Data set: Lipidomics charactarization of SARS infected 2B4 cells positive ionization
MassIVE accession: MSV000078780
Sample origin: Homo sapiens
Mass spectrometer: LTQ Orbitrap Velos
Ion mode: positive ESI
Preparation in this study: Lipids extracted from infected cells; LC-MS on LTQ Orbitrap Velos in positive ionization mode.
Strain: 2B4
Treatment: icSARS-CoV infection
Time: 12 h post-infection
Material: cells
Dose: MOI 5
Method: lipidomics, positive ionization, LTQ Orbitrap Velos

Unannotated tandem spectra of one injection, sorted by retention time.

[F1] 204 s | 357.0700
91.0570=167 93.0538=36 108.0438=41 268.9934=44 270.9739=74 285.0082=322 286.0084=377 287.0052=1000 341.0340=34 357.0654=849

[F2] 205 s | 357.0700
135.0746=37 207.0381=30 245.0538=35 267.0115=288 267.9723=196 268.9933=1000 270.0382=33 271.0271=33 283.3536=78 286.0695=36 286.9867=112 313.2635=32 327.3085=35 338.4204=42 339.1770=243 340.1944=85 341.0644=127 347.9720=37 348.7559=32

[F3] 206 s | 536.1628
149.0443=439 167.0546=154 221.0833=107 223.0627=83 225.0418=32 239.0939=57 281.0500=647 299.0605=1000 326.9647=30 341.0164=75 344.9749=253 359.0269=166 415.0346=349

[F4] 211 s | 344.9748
313.2893=39 314.9604=55 326.1120=126 327.1067=1000 328.7685=217

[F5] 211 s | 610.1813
91.0572=37 149.0443=140 167.0547=41 221.0834=276 239.0938=140 281.0501=127 285.0083=352 299.0605=212 344.9754=59 355.0684=1000 400.9830=104 415.0349=82 418.9934=73

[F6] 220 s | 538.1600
91.0572=78 149.0442=901 150.0432=115 151.0409=243 167.0547=282 169.0510=77 184.0723=123 221.0835=129 223.0664=90 225.0429=80 239.0945=72 281.0499=566 282.0504=272 283.0470=603 299.0603=910 300.0609=409 301.0574=1000 328.9596=53 343.0157=67 344.9741=222 345.9745=125 346.9721=436 359.0276=53 361.0243=171 417.0318=205 460.9489=256 521.9151=294 522.9143=151

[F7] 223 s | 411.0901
133.0503=62 217.1003=36 229.1576=50 231.1147=48 232.2342=33 245.2456=33 261.2330=31 274.8600=1000 283.0707=35 302.7543=36 322.0432=35 324.1292=62 337.3145=44 348.1026=65 350.2552=56 352.9820=44 367.2628=85 369.0841=540 375.2561=123 381.3645=67 383.2002=34 388.2188=40 389.3289=51 393.1700=757 394.2554=269 402.4032=122

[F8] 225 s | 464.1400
128.9526=425 174.7849=207 250.9516=199 260.2121=191 344.2939=197 387.9099=209 404.9374=1000 411.8184=205 446.0001=458

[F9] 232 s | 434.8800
210.9760=57 285.1477=32 320.8819=393 322.8883=1000 324.9278=356 379.0856=38 394.4159=33 416.2319=114 417.2253=307 418.2947=52 425.4789=38 426.2738=43

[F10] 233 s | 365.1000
184.9946=264 203.0053=307 203.9060=35 243.0477=30 248.1189=42 249.0242=48 293.1677=34 307.2249=33 308.0958=38 309.1118=39 319.3593=33 328.9926=280 330.0072=72 330.9383=36 335.1174=52 337.2128=83 347.0328=1000 347.9299=176

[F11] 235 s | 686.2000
341.0278=110 342.0724=59 343.0005=123 355.0730=124 356.1050=73 357.1223=148 403.3008=31 429.0998=412 430.0925=378 431.0706=1000 447.2181=43 659.4863=32 668.2847=99 669.4030=63 672.8187=59

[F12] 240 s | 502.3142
99.0395=126 118.0836=152 119.0850=229 121.0275=510 156.9492=189 164.9198=176 192.7697=185 212.7829=169 220.1235=136 241.0742=144 270.8114=133 305.0220=129 333.0752=183 395.0640=375 409.1089=247 467.7148=149 485.1235=1000

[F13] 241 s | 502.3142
177.0817=59 221.1455=57 281.1332=180 294.8688=46 361.2618=279 402.1210=81 408.1462=44 413.3427=44 415.2184=319 430.2677=42 441.3330=47 448.0906=119 449.2164=46 458.3934=129 459.2888=235 460.2711=90 466.2664=92 467.2253=134 470.7718=77 480.0525=51 480.8874=73 484.2820=700 485.2598=1000 492.5972=165 493.7965=140 494.4299=237 495.7197=145 498.2084=41

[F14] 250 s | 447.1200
174.9210=59 342.9713=32 417.1765=57 429.2591=143 430.2792=102 431.0950=1000

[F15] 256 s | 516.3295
209.0301=62 273.1750=58 333.0473=56 373.3452=60 379.9236=755 381.0077=93 401.4731=63 404.9249=55 417.2578=75 430.7971=552 432.7939=53 460.3501=104 463.1467=108 472.1607=162 473.0099=111 479.8584=91 481.0283=350 485.5365=89 487.3666=71 488.2554=58 489.3433=120 498.1269=773 499.2441=1000 500.1768=66 504.4097=108 507.0222=156 507.7819=288 509.9730=70

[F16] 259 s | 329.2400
96.9948=74 98.9838=1000 133.0852=42 149.0623=51 151.0719=80 174.9914=134 176.9881=67 187.1100=30 269.9772=63 311.0387=49 311.2378=35

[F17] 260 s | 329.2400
133.0025=30 134.0369=36 175.0085=98 176.9538=55 179.2277=44 250.9779=455 252.9404=1000 253.9436=44 255.1438=37 269.1599=33 283.1857=32 311.1820=483 312.1654=633

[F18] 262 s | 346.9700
108.0603=81 283.0637=40 301.2309=53 303.0813=37 311.1874=45 317.1764=40 328.3499=97 329.1090=1000 330.0030=161 330.9273=39 338.4129=153

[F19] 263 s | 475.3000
363.1954=114 415.3214=58 416.2440=80 419.2212=1000 445.1635=76 457.3407=182 458.2511=129 466.1571=80

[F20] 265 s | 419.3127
127.1273=162 148.9302=36 251.1999=32 252.2231=31 265.2757=46 275.0453=354 283.2451=47 293.2381=207 303.0553=31 305.0066=31 307.1348=32 325.2115=32 357.0365=49 359.1809=85 363.1533=529 371.0518=34 373.2693=51 375.2392=34 383.1051=56 384.2264=44 389.1338=329 391.2946=52 396.4190=34 401.2340=1000 402.1295=461 403.0673=120 410.0936=59 410.8580=42

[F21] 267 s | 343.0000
239.1956=47 240.2471=253 243.1067=89 269.0420=41 283.2007=49 287.1339=31 297.1715=37 307.2847=77 313.0306=233 315.1853=37 324.2192=138 325.1603=824 326.1889=299 326.9582=1000 328.0981=74

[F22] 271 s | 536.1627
149.0442=419 167.0547=142 221.0833=95 223.0625=88 225.0419=32 239.0937=54 281.0498=616 299.0603=1000 326.9643=31 341.0160=70 344.9746=242 359.0268=139 415.0343=335

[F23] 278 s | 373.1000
91.0570=179 111.0434=46 149.0451=32 187.0957=98 270.9738=51 283.0469=42 285.0081=306 286.0090=184 287.0051=1000 341.0323=38 357.0652=599

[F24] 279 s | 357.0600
91.0570=217 93.0539=44 108.0439=35 268.9942=47 270.9741=76 285.0081=317 286.0084=249 287.0052=1000 357.0648=219

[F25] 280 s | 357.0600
133.0161=31 245.2057=54 266.9770=223 268.0417=199 268.9635=1000 271.0077=31 285.0577=30 286.0077=30 287.0639=91 311.1391=35 327.1289=44 339.1603=378 340.2037=186 341.0775=103

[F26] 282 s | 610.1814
91.0570=43 149.0441=139 167.0546=50 221.0831=251 239.0936=137 281.0496=131 285.0080=349 299.0602=198 344.9737=57 355.0678=1000 400.9822=86 415.0340=77 418.9928=68

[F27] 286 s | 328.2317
90.0629=91 98.9837=141 133.0853=327 134.0887=286 134.1185=50 170.0011=135 268.9769=1000 280.9078=65 293.0132=120 294.9930=116 310.0390=969 310.1542=58 311.1591=80 325.9647=57 328.2308=100

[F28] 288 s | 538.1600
149.0441=678 150.0428=78 151.0410=169 167.0546=265 169.0522=53 184.0728=76 221.0834=121 223.0632=111 225.0572=57 281.0498=598 282.0500=265 283.0468=571 299.0603=946 300.0607=454 301.0575=1000 343.0142=130 344.9745=152 345.9742=124 346.9718=345 359.0257=85 361.0238=195 415.0323=78 416.0365=88 417.0322=633 460.9488=151 520.0195=67 521.9147=278 522.9144=158

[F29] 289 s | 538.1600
281.0256=79 282.0023=44 283.0424=105 505.1054=375 520.3527=148 521.1536=1000 522.0084=32

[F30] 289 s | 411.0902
98.1343=59 105.0690=64 133.0641=242 149.0547=68 151.9185=64 164.9213=74 174.0177=175 174.9534=56 209.0206=63 267.7145=59 283.7474=63 289.2555=67 303.0398=107 321.0497=84 325.2539=59 327.0764=697 366.0837=263 383.0669=118 394.0800=1000

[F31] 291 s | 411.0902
133.0390=56 157.0977=40 208.1737=39 241.0391=39 261.2022=39 293.1411=57 311.1930=39 318.8396=79 349.1809=47 365.1923=104 366.2515=65 367.0291=72 368.2137=44 369.2262=205 374.3850=60 375.3668=105 381.2766=74 383.1913=47 388.8511=55 389.7868=41 392.2691=187 393.1988=1000 394.2798=272 397.0050=39 399.1140=59 401.9393=137 402.7949=109 407.9503=77

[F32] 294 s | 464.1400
121.0796=109 178.9780=105 180.0426=132 180.8943=212 181.8661=106 184.0726=454 247.7890=132 291.8928=107 322.8233=491 347.0032=104 348.8616=99 383.2517=137 404.9371=1000 416.3400=105 431.4362=130 446.0013=255

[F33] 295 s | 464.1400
171.1670=30 184.0850=68 343.0141=38 388.2487=42 403.9132=96 411.2523=32 418.3814=37 420.0632=54 420.9120=39 429.2682=280 434.1993=34 446.1437=671 447.1067=1000 448.2277=43 455.3837=176 458.2429=102

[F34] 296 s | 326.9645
98.9838=149 133.0494=30 133.0853=620 134.0886=38 151.0719=42 174.9914=39 177.1113=92 213.1087=36 221.1006=39 221.1376=25 233.0349=25 285.0079=24 308.0610=28 310.1544=20 311.9383=23 326.9619=1000

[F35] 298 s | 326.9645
89.0941=227 133.0219=796 174.9897=71 177.0585=380 213.1384=38 221.0400=417 222.0862=40 239.0938=216 250.9231=784 265.0651=55 283.1226=163 291.1828=34 308.1804=90 309.1199=1000 310.1081=149 318.2296=106

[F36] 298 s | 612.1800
91.0568=76 149.0442=198 167.0548=62 184.0728=34 221.0831=300 222.0833=100 223.0795=118 239.0944=135 241.0905=73 281.0505=100 282.0475=51 283.0485=67 285.0080=365 286.0078=134 287.0056=280 299.0604=168 300.0620=77 301.0567=121 306.8517=43 344.9731=42 346.9720=78 355.0681=649 356.0689=353 357.0655=1000 402.9800=118 417.0319=87 420.9901=91

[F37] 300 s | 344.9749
108.0439=689 151.0720=120 179.0665=80 180.0110=60 239.0807=32 252.0527=31 268.9771=1000 270.9561=228 293.0132=73 294.9921=121 310.0394=652 311.0228=43 317.0933=45 328.0494=1000

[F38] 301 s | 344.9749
179.0811=32 327.2140=139 328.0818=1000 329.1267=186 329.9592=31

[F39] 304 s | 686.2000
221.1953=38 341.0335=92 342.0110=55 342.9670=114 355.0558=83 356.1052=67 357.1013=157 429.0701=455 430.0291=278 431.0657=1000 431.9202=37 447.1657=51 588.5131=38 653.2145=33 668.3912=82 669.3068=76 674.4816=137 677.0040=31

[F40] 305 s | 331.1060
98.9838=186 108.0440=1000 151.0721=51 238.0490=119 278.8125=79 313.0197=36 331.1060=306

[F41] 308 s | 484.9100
184.1062=43 302.1607=31 359.2170=33 370.9034=1000 425.1970=31 449.1622=39 455.2545=71 466.1500=206 467.1049=404 468.2245=54 476.0807=61 476.7410=41

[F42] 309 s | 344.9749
118.0858=163 144.9809=93 156.8880=188 174.8979=425 192.9077=105 221.8612=212 223.8571=74 229.9226=195 237.9090=69 250.0070=74 250.0722=70 251.0946=89 268.8842=479 268.9769=128 269.9763=156 275.1183=121 280.8098=213 285.0066=90 286.0080=107 286.8941=559 288.2877=163 304.9031=124 318.8540=81 321.8713=159 326.0710=215 327.0713=1000 327.9824=93 344.9764=154

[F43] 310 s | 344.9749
248.8218=33 249.9895=102 250.8761=1000 251.9790=45 268.9909=71 275.1971=32 285.0977=42 303.9890=52 326.1288=139 327.1069=732 328.1678=379 329.0486=58

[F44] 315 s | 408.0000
214.1940=47 260.2350=36 293.9730=200 306.1615=46 313.8595=398 314.8548=48 331.9794=102 333.1292=33 347.9447=404 349.2911=89 351.2812=34 363.9339=80 365.9227=143 366.8732=723 367.8724=76 372.3237=48 373.1980=40 378.0828=63 379.2798=34 384.8130=176 389.3056=154 390.1803=1000 391.0237=409 401.9176=40

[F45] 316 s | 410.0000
268.3362=47 295.0178=67 295.9964=475 315.1372=44 316.0085=168 321.9102=90 333.3361=42 335.1420=44 340.3398=46 349.0865=69 349.9849=264 364.1367=64 366.0821=47 367.9768=155 368.9197=636 369.7879=46 374.2250=55 375.3119=48 379.8903=122 381.1236=52 382.2333=76 386.9489=87 387.6932=99 391.9309=1000 393.0927=639 393.9757=246 395.3684=50 401.4046=159

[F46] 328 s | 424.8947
158.9385=1000 311.0722=45 330.9435=89 383.8618=68 388.0169=30 389.1890=31 406.1048=102 407.0755=214 407.9779=41 415.9688=43

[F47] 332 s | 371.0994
91.0571=140 266.9977=41 268.9771=89 281.0511=32 285.0083=1000 299.0605=45 355.0684=383

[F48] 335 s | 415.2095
119.0448=1000 127.0045=69 133.0236=58 247.1047=33 277.0842=77 279.0466=42 295.0681=276 397.1856=106 398.1117=62

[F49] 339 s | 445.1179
91.0571=71 133.0642=83 133.0854=33 149.0443=372 149.0587=50 158.9632=853 167.0547=112 225.0413=95 232.9380=38 233.9391=110 250.9490=61 251.9499=136 274.8797=68 292.8900=85 302.8726=35 304.8675=216 322.8784=38 324.9858=113 325.8879=49 327.8840=100 327.9261=59 341.0162=450 342.9942=40 344.9347=58 345.9362=172 359.0269=1000 380.8447=108 398.8541=710

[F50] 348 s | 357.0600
196.2046=31 241.1261=57 242.1671=66 243.0095=55 266.9717=222 268.0098=184 268.9573=1000 271.0387=34 283.2195=62 284.1933=112 285.0929=73 286.2050=125 287.0447=151 297.0974=66 299.1522=30 311.1378=40 313.1102=40 315.1564=32 316.0099=51 321.0026=62 327.0954=47 329.1555=38 337.0552=60 338.1852=35 339.1495=495 340.1870=224 341.0966=105

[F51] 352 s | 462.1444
347.9852=61 367.8837=293 368.8820=44 385.8914=79 402.3202=36 402.9763=39 418.2606=37 420.9046=263 427.2047=80 432.2361=44 443.9922=337 445.0460=1000 453.0083=93
